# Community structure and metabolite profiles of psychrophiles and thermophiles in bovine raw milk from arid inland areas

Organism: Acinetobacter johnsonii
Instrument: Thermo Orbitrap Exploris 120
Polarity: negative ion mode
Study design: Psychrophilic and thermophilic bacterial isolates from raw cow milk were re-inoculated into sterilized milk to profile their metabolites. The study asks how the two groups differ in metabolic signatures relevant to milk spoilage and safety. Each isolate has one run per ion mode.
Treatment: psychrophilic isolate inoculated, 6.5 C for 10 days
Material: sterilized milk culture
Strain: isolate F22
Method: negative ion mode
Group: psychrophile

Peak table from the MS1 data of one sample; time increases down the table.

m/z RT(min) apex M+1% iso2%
343.887 7.23 1.4e5 - -
878.218 7.23 1.2e5 - -
763.403 7.23 1.7e5 - -
620.279 7.23 1.5e5 - -
740.526 7.23 1.5e5 - -
745.394 7.23 1.5e5 - -
634.474 7.23 1.5e5 - -
200.859 7.23 1.3e5 - -
700.171 7.23 1.2e5 - -
100.926 7.24 1.4e5 - -
284.268 7.25 1.5e5 - -
701.345 7.25 1.5e5 - -
449.295 7.25 1.3e5 - -
955.188 7.25 1.2e5 - -
388.308 7.25 1.1e5 - -
939.535 7.25 1.6e5 - -
493.339 7.25 1.4e5 - -
710.169 7.25 1.4e5 - -
699.636 7.25 1.3e5 - -
256.237 7.25 1.2e5 - -
579.145 7.26 1.7e5 - -
464.128 7.26 1.4e5 - -
661.377 7.26 1.4e5 - -
887.668 7.27 1.7e5 - -
482.334 7.27 1.5e5 - -
171.103 7.27 1.5e5 - -
130.088 7.27 1.3e5 - -
529.182 7.27 1.6e5 - -
662.279 7.27 1.4e5 - -
406.308 7.27 1.2e5 - -
745.461 7.27 1.2e5 - -
866.594 7.27 1.1e5 - -
971.635 7.28 1.5e5 - -
622.193 7.28 1.2e5 - -
508.351 7.28 1.1e5 - -
664.307 7.28 1.5e5 - -
115.921 7.28 1.3e5 - -
837.331 7.28 1.3e5 - -
682.512 7.28 1.2e5 - -
982.206 7.28 1.2e5 - -
707.490 7.28 1.1e5 - -
299.777 7.30 1.1e5 - -
236.818 7.30 1.1e5 - -
782.098 7.30 1.6e5 - -
576.187 7.31 1.5e5 - -
327.234 7.31 1.5e5 - -
485.329 7.31 1.3e5 - -
544.282 7.31 1.1e5 - -
987.763 7.31 1.2e5 - -
631.350 7.31 1.1e5 - -
796.712 7.32 1.6e5 - -
771.393 7.32 1.5e5 - -
588.512 7.32 1.5e5 - -
579.036 7.32 1.5e5 - -
740.525 7.32 1.4e5 - -
872.705 7.32 1.4e5 - -
725.160 7.32 1.3e5 - -
699.600 7.32 1.2e5 - -
750.540 7.32 1.2e5 - -
979.700 7.32 1.2e5 - -
620.279 7.33 1.7e5 - -
349.242 7.33 1.6e5 - -
793.286 7.33 1.3e5 - -
966.218 7.33 1.3e5 - -
927.688 7.33 1.7e5 - -
611.163 7.33 1.5e5 - -
716.161 7.33 1.5e5 - -
778.394 7.33 1.4e5 - -
774.180 7.33 1.1e5 - -
515.218 7.34 1.5e5 - -
455.233 7.34 1.4e5 - -
661.148 7.34 1.4e5 - -
743.551 7.34 1.2e5 - -
891.175 7.34 1.2e5 - -
579.145 7.34 1.1e5 - -
817.517 7.35 1.2e5 - -
667.427 7.35 1.4e5 - -
861.551 7.35 1.4e5 - -
746.510 7.36 1.4e5 - -
451.311 7.36 1.1e5 - -
137.987 7.36 9.5e4 - -
697.254 7.36 1.5e5 - -
682.513 7.36 1.4e5 - -
962.614 7.36 1.3e5 - -
686.624 7.36 1.2e5 - -
643.371 7.36 1.2e5 - -
663.392 7.37 1.4e5 - -
898.755 7.37 1.1e5 - -
860.642 7.37 1.1e5 - -
601.223 7.38 1.3e5 - -
606.412 7.38 1.6e5 - -
715.130 7.38 1.5e5 - -
694.543 7.38 1.4e5 - -
959.743 7.38 1.4e5 - -
777.365 7.39 1.3e5 - -
646.296 7.39 9.6e4 - -
545.426 7.39 1.2e5 - -
773.360 7.39 1.7e5 - -
897.565 7.39 1.7e5 - -
201.041 7.39 1.6e5 - -
100.926 7.39 1.4e5 - -
632.172 7.39 1.2e5 - -
474.878 7.40 1.7e5 - -
603.163 7.40 1.2e5 - -
715.576 7.40 1.0e5 - -
773.408 7.40 1.6e5 - -
236.818 7.40 1.5e5 - -
937.616 7.40 1.4e5 - -
406.309 7.40 1.2e5 - -
470.215 7.41 1.5e5 - -
728.534 7.41 1.2e5 - -
307.229 7.42 1.6e5 - -
284.269 7.42 1.2e5 - -
707.491 7.42 1.2e5 - -
979.702 7.42 1.1e5 - -
327.291 7.42 1.5e5 - -
603.432 7.42 1.3e5 - -
742.622 7.43 1.3e5 - -
559.442 7.43 1.1e5 - -
449.332 7.43 1.0e5 - -
663.393 7.43 1.5e5 - -
944.571 7.43 1.5e5 - -
796.600 7.43 1.4e5 - -
163.108 7.44 1.7e5 - -
787.630 7.44 1.5e5 - -
814.339 7.44 1.3e5 - -
529.125 7.44 1.4e5 - -
579.395 7.44 1.3e5 - -
218.859 7.44 1.3e5 - -
195.906 7.44 1.2e5 - -
439.106 7.44 1.2e5 - -
698.632 7.44 1.0e5 138 -
815.438 7.45 1.6e5 - -
100.961 7.45 1.6e5 - -
717.604 7.45 1.3e5 - -
774.181 7.45 1.2e5 - -
735.360 7.45 1.0e5 - -
981.716 7.45 1.4e5 - -
716.555 7.45 1.4e5 - -
239.068 7.45 1.2e5 - -
637.417 7.45 1.1e5 - -
676.500 7.45 1.1e5 - -
725.160 7.46 1.2e5 - -
613.161 7.46 1.1e5 - -
676.397 7.47 1.2e5 - -
802.564 7.47 1.2e5 - -
886.555 7.47 1.0e5 - -
